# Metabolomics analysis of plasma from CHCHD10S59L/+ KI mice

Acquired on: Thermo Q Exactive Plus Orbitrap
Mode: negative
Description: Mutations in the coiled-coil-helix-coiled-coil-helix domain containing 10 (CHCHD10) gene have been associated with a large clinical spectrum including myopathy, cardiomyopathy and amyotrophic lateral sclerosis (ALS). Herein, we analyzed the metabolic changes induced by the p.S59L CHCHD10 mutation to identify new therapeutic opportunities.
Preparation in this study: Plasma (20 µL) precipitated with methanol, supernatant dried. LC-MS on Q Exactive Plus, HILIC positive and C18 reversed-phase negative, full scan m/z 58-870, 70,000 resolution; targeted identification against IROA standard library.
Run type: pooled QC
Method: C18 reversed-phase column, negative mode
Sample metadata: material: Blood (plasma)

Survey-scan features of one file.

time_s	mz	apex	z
95	170.832	1.8e6	-
96	115.002	1.3e6	-
97	353.011	1.7e6	-
97	288.877	1.6e6	1
97	128.034	2.5e7	1
97	285.990	2.5e6	-
97	151.025	4.5e6	1
99	117.018	4.2e7	1
99	73.028	3.6e6	1
99	216.944	2.5e6	-
99	254.982	1.9e6	1
100	287.958	1.3e6	1
100	261.942	1.4e6	1
101	369.006	8.5e6	1
101	277.861	1.7e6	1
102	197.807	5.2e6	-
102	195.810	3.7e6	-
102	199.804	2.2e6	-
111	279.039	1.2e6	1
112	243.062	7.3e6	1
112	289.068	1.4e6	1
115	103.039	1.6e7	1
115	227.905	3.4e6	1
115	247.963	3.4e6	1
115	253.919	1.4e6	1
116	259.999	1.2e6	-
121	611.145	2.6e6	1
123	247.963	1.5e6	1
124	227.905	1.3e6	1
133	112.984	5.8e6	-
133	68.994	1.8e6	-
139	103.039	7.9e6	1
144	241.882	2.8e6	-
144	96.959	6.1e7	-
144	98.955	3.1e6	-
175	131.034	2.1e6	-
202	164.071	6.6e6	1
228	207.931	3.1e6	-
267	144.066	4.3e6	1
271	283.069	1.9e6	1
282	235.926	4.1e6	-
300	326.125	1.3e6	1
308	241.083	1.4e6	1
315	203.082	1.7e7	1
315	271.070	2.2e6	1
319	194.045	3.4e6	1
325	117.054	4.0e6	1
338	158.081	1.2e6	1
339	218.103	6.4e6	1
346	202.108	1.6e6	1
349	144.066	2.7e6	1
352	115.039	2.0e6	1
354	343.995	4.5e6	1
354	102.956	1.8e6	-
357	137.023	2.4e6	1
361	181.050	5.2e6	1
371	208.061	1.4e6	1
379	145.050	6.2e6	1
390	259.130	1.5e6	1
394	158.081	3.6e6	1
406	138.055	7.7e6	1
413	216.981	1.4e6	-
414	121.028	5.6e6	1
420	158.081	3.4e6	1
422	188.986	7.3e6	1
426	134.060	3.3e6	1
426	246.038	4.1e6	1
427	178.050	5.5e7	1
428	200.092	2.3e6	1
438	172.097	2.0e7	1
438	240.085	1.5e6	1
448	230.997	3.1e6	1
453	159.065	4.0e6	1
458	172.040	4.4e6	1
466	327.073	1.5e6	1
466	192.066	4.6e6	1
474	158.081	3.0e6	1
475	172.991	2.7e7	1
478	241.119	1.2e6	1
480	131.070	1.8e6	1
484	287.162	1.3e6	1
485	276.157	1.3e6	1
485	290.173	5.7e6	1
487	158.081	5.5e6	1
489	212.002	2.4e7	1
490	279.990	1.2e6	-
497	293.118	4.4e6	1
502	241.119	4.5e6	1
507	818.855	1.2e6	2
511	192.066	4.6e6	1
511	208.061	1.9e6	1
513	172.097	5.5e6	1
514	115.920	1.3e7	-
514	174.955	5.6e6	-
514	221.947	2.0e6	-
518	231.077	2.4e6	-
518	116.920	1.6e6	-
518	187.110	2.4e6	-
518	134.894	1.8e6	-
518	395.217	1.7e7	1
518	125.096	1.1e7	1
518	222.090	4.4e6	1
518	377.136	1.2e6	-
518	186.113	9.0e8	1
518	373.235	1.1e7	1
518	463.204	3.0e6	1
518	244.072	2.9e6	1
518	142.123	1.6e6	1
518	456.158	1.5e6	1
518	305.013	1.2e6	-
519	254.101	3.6e7	1
519	286.039	1.7e7	1
519	208.095	2.7e6	1
519	204.066	2.5e6	1
519	457.188	2.0e6	-
519	99.924	1.4e6	-
519	331.036	1.3e6	-
519	168.102	1.2e6	-
520	214.108	2.1e6	-
520	316.072	1.8e6	1
520	377.042	1.2e6	-
520	322.089	2.9e6	-
520	224.056	1.9e6	-
522	144.045	5.8e6	-
525	216.124	1.9e6	1
525	234.135	1.8e6	1
525	248.150	1.3e6	1
525	230.140	1.2e6	1
525	221.947	2.1e6	-
525	235.926	2.1e6	-
525	99.925	1.3e6	-
525	172.097	3.2e6	1
525	144.922	1.3e6	-
527	426.191	2.5e6	1
528	245.013	4.6e6	1
529	247.119	1.8e6	1
529	129.055	9.9e6	1
529	164.034	1.5e6	1
530	245.093	2.2e6	1
530	206.082	2.7e6	1
530	226.108	2.6e6	1
533	488.227	1.6e6	1
534	111.080	3.5e6	1
534	173.081	1.0e8	1
534	195.063	1.6e7	1
534	359.125	1.9e6	1
534	369.153	1.5e6	-
535	257.035	1.5e6	1
535	263.052	2.3e6	1
535	172.097	4.3e6	-
535	242.140	1.3e6	1
537	206.082	2.6e6	1
540	258.135	1.9e6	-
540	202.108	1.2e6	1
541	226.108	1.4e6	-
541	157.086	2.7e6	1
542	121.028	1.4e6	1
543	210.113	2.3e6	1
545	187.007	2.6e6	1
545	129.055	9.0e6	1
546	197.043	1.2e6	-
546	171.066	2.5e6	1
549	144.922	1.2e6	-
552	204.066	2.6e6	1
553	254.140	1.3e6	1
561	241.108	5.4e6	1
562	214.145	1.2e6	1
563	246.992	5.0e6	1
563	240.124	3.5e6	1
564	217.108	1.7e6	-
566	189.113	2.7e6	1
567	200.129	1.3e7	1
567	268.117	1.4e6	1
567	401.230	1.2e6	1
568	254.140	2.0e6	1
568	210.150	1.2e6	1
568	297.098	2.4e6	1
568	99.925	1.3e6	-
570	261.135	3.0e6	1
570	137.023	2.4e6	1
573	238.072	1.5e6	1
574	385.235	8.2e6	1
574	189.113	2.7e6	1
574	243.124	1.8e6	1
575	298.985	2.7e6	1
575	230.997	1.1e8	1
576	151.039	7.1e6	-
577	242.944	1.2e6	1
579	99.924	1.3e6	-
581	371.219	4.3e6	-
581	231.124	1.7e6	1
582	125.096	9.6e6	1
582	187.097	2.9e8	1
582	224.129	1.6e7	1
582	271.050	2.7e6	1
582	441.149	1.8e6	1
582	228.124	1.4e6	1
582	435.131	1.2e6	1
582	332.020	1.2e6	1
582	209.079	3.9e7	1
